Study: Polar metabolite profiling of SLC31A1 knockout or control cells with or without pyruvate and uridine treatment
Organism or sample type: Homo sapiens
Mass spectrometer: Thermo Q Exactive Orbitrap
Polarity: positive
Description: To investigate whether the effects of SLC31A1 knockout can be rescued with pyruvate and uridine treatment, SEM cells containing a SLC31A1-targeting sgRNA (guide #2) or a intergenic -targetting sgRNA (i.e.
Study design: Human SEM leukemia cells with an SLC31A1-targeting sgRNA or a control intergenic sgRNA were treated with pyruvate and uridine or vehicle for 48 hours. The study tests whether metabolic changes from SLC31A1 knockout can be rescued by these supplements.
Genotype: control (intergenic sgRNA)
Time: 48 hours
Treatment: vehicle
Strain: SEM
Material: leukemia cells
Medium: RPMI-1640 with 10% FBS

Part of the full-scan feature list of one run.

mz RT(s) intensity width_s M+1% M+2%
379.086 635 7.8e4 130 - -
287.039 635 7.5e4 26 - -
183.029 635 6.7e4 29 - -
211.024 635 6.5e4 15 - -
362.069 635 5.5e4 12 - -
343.064 635 5.2e4 32 - -
453.086 635 5.2e4 18 - -
295.084 635 5.0e4 33 - -
367.069 635 4.4e4 27 - -
313.051 635 4.3e4 15 - -
310.112 635 4.1e4 17 - -
347.095 635 3.8e4 12 - -
338.071 636 2.2e5 26 - -
367.097 636 1.8e5 61 - -
167.034 636 1.7e5 23 - -
252.993 636 1.4e5 47 - -
213.039 636 1.3e5 21 - -
282.082 636 1.2e5 17 - -
265.055 636 1.1e5 17 - -
184.082 636 1.1e5 15 - -
310.076 636 9.9e4 67 - -
458.022 636 9.3e4 12 - -
286.055 636 7.9e4 26 - -
378.102 636 7.9e4 80 - -
438.094 636 7.3e4 30 - -
139.039 636 6.5e4 21 - -
284.097 636 5.8e4 56 - -
421.108 636 5.5e4 42 - -
303.070 636 5.5e4 73 - -
232.014 636 5.3e4 12 - -
316.065 636 5.2e4 81 - -
146.045 636 4.4e4 26 - -
247.045 636 4.3e4 15 - -
189.039 636 4.2e4 11 - -
298.055 636 4.1e4 27 - -
132.102 636 4.1e4 159 - -
411.112 638 3.2e5 18 - -
261.060 638 2.4e5 24 - -
224.077 638 2.2e5 72 - -
433.094 638 2.1e5 41 - -
277.055 638 1.5e5 40 - -
357.080 638 1.2e5 77 - -
349.087 638 1.1e5 27 - -
403.084 638 9.0e4 97 - -
200.041 638 7.8e4 17 - -
377.070 638 6.9e4 104 - -
384.112 638 5.3e4 62 - -
299.037 638 5.3e4 21 - -
164.128 638 4.8e4 26 - -
229.034 638 4.8e4 18 - -
351.009 638 4.7e4 6 - -
496.110 638 4.6e4 12 - -
151.039 638 4.1e4 12 - -
439.019 638 3.9e4 14 - -
320.097 638 3.8e4 20 - -
275.040 639 3.7e5 15 12 -
350.070 639 3.0e5 56 - -
219.050 639 2.8e5 12 - -
276.071 639 2.5e5 50 - -
277.102 639 2.2e5 12 - -
339.102 639 2.0e5 49 - -
447.018 639 1.9e5 14 - -
258.061 639 1.7e5 29 - -
365.105 639 1.2e5 35 - -
441.065 639 1.2e5 20 - -
216.087 639 1.2e5 9 - -
334.076 639 1.1e5 20 - -
396.112 639 1.1e5 85 - -
407.080 639 1.0e5 168 - -
205.082 639 8.8e4 17 - -
228.050 639 8.6e4 21 - -
185.044 639 8.1e4 24 - -
476.033 639 7.7e4 14 - -
214.091 639 7.2e4 100 - -
398.071 639 5.9e4 20 - -
241.067 639 5.7e4 24 - -
486.125 639 5.6e4 27 - -
131.053 639 5.2e4 11 - -
446.021 639 4.6e4 6 - -
168.011 639 4.6e4 50 - -
164.103 639 4.4e4 11 - -
427.126 639 4.1e4 36 - -
215.066 639 4.0e4 21 - -
257.029 639 3.9e4 11 - -
209.044 639 3.9e4 24 - -
462.978 639 3.8e4 8 - -
143.082 639 3.6e4 29 - -
201.040 641 1.3e5 18 - -
246.985 641 1.1e5 17 - -
331.076 641 9.1e4 27 - -
345.080 641 8.0e4 91 - -
208.045 641 7.7e4 73 - -
354.102 641 6.0e4 50 - -
137.023 641 5.8e4 24 - -
245.076 641 5.8e4 32 - -
173.044 641 5.7e4 20 - -
392.968 641 5.6e4 15 - -
426.067 641 5.0e4 20 - -
480.133 641 4.9e4 96 - -
241.033 641 4.7e4 17 - -
313.029 641 4.7e4 9 - -
329.048 641 4.4e4 14 - -
506.112 641 4.0e4 23 - -
273.037 642 2.5e5 15 - -
279.071 642 1.5e5 41 - -
128.034 642 1.4e5 27 - -
387.064 642 1.0e5 30 - -
313.066 642 9.7e4 23 - -
396.092 642 7.7e4 14 - -
348.091 642 7.5e4 53 - -
464.101 642 6.4e4 17 - -
388.086 642 6.3e4 79 - -
195.029 642 4.8e4 49 - -
423.124 642 4.3e4 27 - -
389.081 642 4.1e4 9 - -
295.065 644 2.8e5 14 - -
141.018 644 2.8e5 17 - -
303.081 644 2.3e5 24 - -
448.119 644 1.1e5 33 - -
358.133 644 7.8e4 11 - -
447.074 644 7.6e4 60 - -
387.033 644 7.0e4 24 - -
351.031 644 4.8e4 11 - -
363.091 645 2.5e5 61 - -
589.043 645 2.3e5 14 19 -
567.060 645 1.0e5 12 - -
746.095 645 8.1e4 14 - -
405.112 645 6.7e4 55 - -
597.999 645 6.2e4 21 - -
458.130 645 3.5e4 6 - -
381.082 647 2.2e5 23 - -
391.043 647 1.1e5 15 - -
155.034 647 1.0e5 23 - -
180.050 647 6.6e4 9 - -
317.060 647 5.1e4 20 - -
355.065 647 5.0e4 130 - -
321.081 647 4.7e4 55 - -
286.076 647 3.9e4 17 - -
290.269 647 3.2e4 24 - -
231.050 648 1.2e5 23 - -
464.974 648 4.8e4 15 - -
331.105 648 4.2e4 9 - -
311.107 648 3.9e4 12 - -
307.032 648 3.8e4 8 - -
97.028 650 2.4e5 17 - -
809.006 650 1.6e5 11 - -
529.971 650 1.5e5 14 - -
463.107 650 1.2e5 40 - -
634.996 650 9.6e4 15 - -
826.034 650 8.0e4 9 - -
448.972 650 6.3e4 17 - -
830.989 650 6.0e4 11 - -
399.103 650 5.7e4 38 - -
176.038 650 4.2e4 9 - -
113.035 650 4.1e4 8 - -
291.032 650 3.5e4 14 - -
468.004 651 1.9e5 17 28 -
280.066 651 1.5e5 17 - -
97.027 651 1.2e5 15 - -
570.997 651 1.2e5 18 - -
442.964 651 7.0e4 15 - -
737.990 651 5.8e4 17 - -
214.180 651 3.2e4 32 - -
463.071 653 2.5e5 17 18 -
480.097 653 1.1e5 21 - -
339.069 653 1.0e5 30 - -
338.003 653 5.0e4 14 - -
292.982 653 4.7e4 11 - -
404.059 653 4.5e4 17 - -
407.128 653 4.5e4 14 - -
363.067 653 4.4e4 17 - -
227.066 653 4.3e4 12 - -
115.050 653 3.7e4 41 - -
445.977 653 3.4e4 14 - -
150.055 653 3.4e4 17 - -
450.066 653 3.0e4 9 - -
386.046 654 1.2e5 17 - -
359.069 654 7.9e4 15 - -
485.053 654 7.6e4 20 - -
768.060 654 6.5e4 9 - -
337.019 654 6.0e4 18 - -
434.091 654 5.5e4 116 - -
88.039 654 4.9e4 18 - -
177.066 654 3.4e4 11 - -
400.086 654 2.9e4 15 - -
231.097 656 3.2e5 8 - -
159.040 656 1.4e5 12 - -
292.066 656 8.1e4 41 - -
142.050 656 3.6e4 24 - -
206.114 656 3.5e4 18 - -
113.071 656 3.4e4 8 - -
152.057 657 2.9e5 15 - -
199.033 657 2.3e5 12 - -
247.056 657 1.6e5 14 - -
333.043 657 1.4e5 47 - -
538.084 657 4.9e4 9 - -
175.181 657 4.5e4 17 - -
260.197 657 4.0e4 11 - -
345.042 657 3.6e4 15 - -
303.047 659 1.9e5 15 - -
464.138 659 3.3e4 17 - -
319.112 660 1.1e5 12 - -
386.092 660 4.4e4 28 - -
172.060 660 3.9e4 11 - -
475.068 662 2.2e5 17 18 -
524.124 662 1.9e5 18 21 -
375.113 662 1.0e5 11 - -
452.102 662 9.3e4 69 - -
498.145 662 7.5e4 23 - -
229.045 662 7.3e4 31 - -
463.088 662 4.6e4 11 - -
538.141 662 4.5e4 72 - -
444.378 662 4.0e4 104 - -
482.113 662 3.1e4 25 - -
429.101 662 2.6e4 8 - -
388.144 664 2.1e5 15 17 -
381.042 664 1.9e5 17 - -
370.096 664 1.1e5 26 - -
330.081 664 7.9e4 18 - -
160.076 664 7.8e4 66 - -
462.145 664 6.5e4 15 - -
425.083 664 4.2e4 18 - -
261.037 664 3.7e4 11 - -
150.027 664 3.1e4 58 - -
253.034 664 3.1e4 9 - -
506.111 664 3.1e4 17 - -
137.023 664 3.0e4 12 - -
350.155 665 3.3e5 12 14 -
243.050 665 2.5e5 15 - -
435.075 665 1.2e5 28 - -
343.053 665 8.6e4 12 - -
287.087 665 7.1e4 11 - -
299.037 665 6.5e4 24 - -
375.052 665 6.1e4 31 - -
363.150 665 5.8e4 11 - -
744.079 665 5.6e4 11 - -
329.048 665 5.6e4 37 - -
462.992 665 4.6e4 18 - -
572.144 665 2.9e4 6 - -
241.034 665 2.8e4 11 - -
330.029 667 7.6e4 26 - -
503.102 667 6.4e4 59 - -
355.097 667 6.3e4 15 - -
470.079 667 6.0e4 9 - -
158.045 667 5.1e4 14 - -
372.091 667 3.6e4 12 - -
240.143 667 3.1e4 18 - -
103.058 667 2.7e4 15 - -
231.097 668 3.1e5 6 - -
249.108 668 2.9e5 6 - -
181.009 668 1.5e5 28 - -
505.068 668 1.2e5 28 - -
112.050 668 8.1e4 9 - -
265.055 668 6.6e4 12 - -
131.053 668 4.8e4 12 - -
183.029 668 3.5e4 14 - -
233.077 668 3.2e4 26 - -
382.095 668 3.2e4 35 - -
176.092 668 3.1e4 11 - -
222.097 668 3.0e4 15 - -
450.065 668 3.0e4 18 - -
266.134 668 2.9e4 9 - -
412.107 670 7.6e4 46 - -
417.064 670 6.2e4 66 - -
584.143 670 4.3e4 136 - -
404.080 670 3.9e4 25 - -
449.103 670 3.4e4 15 - -
136.039 670 3.2e4 15 - -
458.113 671 6.8e4 115 - -
445.110 671 5.7e4 25 - -
542.116 671 4.7e4 28 - -
532.131 671 3.6e4 18 - -
398.128 671 3.4e4 9 - -
426.006 673 2.9e5 15 - -
354.083 673 2.8e5 18 - -
112.051 673 1.3e5 12 - -
346.087 673 1.1e5 18 - -
467.020 673 7.8e4 15 - -
353.086 673 7.6e4 15 - -
418.097 673 7.1e4 64 - -
394.095 673 4.7e4 67 - -
392.062 673 3.3e4 18 - -
415.008 673 2.6e4 11 - -
288.071 674 1.0e5 21 - -
359.038 674 6.4e4 21 - -
460.129 674 6.0e4 41 - -
560.123 674 4.5e4 20 - -
514.120 674 3.3e4 11 - -
398.071 674 3.2e4 15 - -
427.098 676 7.7e4 23 - -
216.050 676 3.7e4 41 - -
379.026 676 3.1e4 17 - -
114.055 676 3.0e4 43 - -
706.077 677 1.3e5 34 - -
618.069 677 1.2e5 31 - -
521.113 677 6.9e4 82 - -
823.759 677 5.4e4 46 - -
830.588 677 5.0e4 18 - -
355.086 677 2.9e4 12 - -
746.095 679 1.1e5 15 30 -
383.092 679 9.7e4 23 - -
617.818 679 8.9e4 38 - -
381.102 679 7.7e4 72 - -
987.908 679 6.0e4 17 - -
384.112 679 5.2e4 32 - -
236.124 679 5.0e4 20 - -
478.087 679 4.8e4 38 - -
290.146 679 4.0e4 6 - -
485.090 679 3.9e4 55 - -
423.124 679 3.7e4 15 - -
267.119 679 3.4e4 28 - -
360.053 679 3.1e4 8 - -
645.127 680 1.5e5 14 25 -
617.943 680 1.2e5 38 - -
349.075 680 8.1e4 135 - -
303.032 680 6.5e4 15 - -
420.084 680 6.5e4 79 - -
291.032 680 6.3e4 18 - -
988.309 680 6.0e4 26 - -
199.108 680 5.3e4 80 - -
422.091 680 5.2e4 96 - -
352.123 680 3.9e4 11 - -
189.039 680 2.9e4 12 - -
507.097 682 1.6e5 21 25 -
618.194 682 1.1e5 15 - -
348.075 682 8.2e4 17 - -
175.144 682 6.3e4 17 - -
211.019 682 6.1e4 20 - -
988.109 682 5.9e4 41 - -
374.091 682 5.1e4 50 - -
823.592 682 5.1e4 23 - -
617.692 682 5.0e4 43 - -
171.029 682 5.0e4 67 - -
444.077 682 4.7e4 12 - -
386.128 682 4.4e4 29 - -
231.061 682 3.9e4 11 - -
467.114 682 3.9e4 43 - -
290.269 682 3.5e4 32 - -
465.085 682 3.4e4 83 - -
512.123 682 3.4e4 12 - -
256.175 682 3.0e4 12 - -
721.502 682 3.0e4 28 - -
493.059 682 2.8e4 15 - -
177.066 682 2.6e4 15 - -
242.642 683 3.6e5 17 28 -
184.108 683 3.5e5 78 - -
319.076 683 1.5e5 14 - -
328.087 683 1.5e5 20 - -
247.045 683 1.3e5 15 - -
706.221 683 1.1e5 35 - -
253.104 683 9.7e4 132 - -
445.096 683 7.1e4 90 - -
190.035 683 5.8e4 64 - -
126.055 683 4.4e4 107 - -
320.108 683 4.2e4 28 - -
446.093 683 4.2e4 12 - -
310.112 683 4.0e4 28 - -
345.041 683 3.8e4 14 - -
500.161 683 3.6e4 20 - -
369.053 683 2.9e4 21 - -
443.051 685 3.1e5 11 24 -
465.032 685 1.5e5 12 - -
165.051 685 1.4e5 15 - -
618.320 685 1.1e5 17 - -
484.276 685 1.0e5 18 - -
165.068 685 9.9e4 17 - -
323.045 685 8.5e4 11 - -
706.364 685 8.1e4 44 - -
238.038 685 7.1e4 11 - -
274.041 685 6.8e4 14 - -
225.072 685 6.7e4 15 - -
705.790 685 6.6e4 54 - -
194.030 685 4.5e4 14 - -
830.421 685 4.4e4 18 - -
368.117 685 4.0e4 18 - -
302.097 685 3.9e4 14 - -
356.118 685 3.7e4 15 - -
229.034 685 3.5e4 15 - -
241.067 685 3.5e4 8 - -
252.029 685 3.5e4 11 - -
383.060 685 2.6e4 9 - -
126.128 685 2.6e4 9 - -
236.052 686 3.5e5 14 13 15
247.056 686 1.9e5 15 - -
182.078 686 1.4e5 23 - -
213.036 686 1.4e5 15 - -
315.067 686 1.1e5 14 - -
254.062 686 1.1e5 14 - -
705.934 686 9.1e4 29 - -
197.023 686 7.9e4 12 - -
82.014 686 7.8e4 18 - -
460.077 686 7.3e4 11 - -
286.055 686 6.2e4 21 - -
706.507 686 5.3e4 46 - -
207.061 686 4.9e4 21 - -
141.051 686 4.7e4 20 - -
156.991 686 4.4e4 11 - -
506.076 686 3.8e4 12 - -
430.089 686 3.6e4 18 - -
270.002 686 3.5e4 6 - -
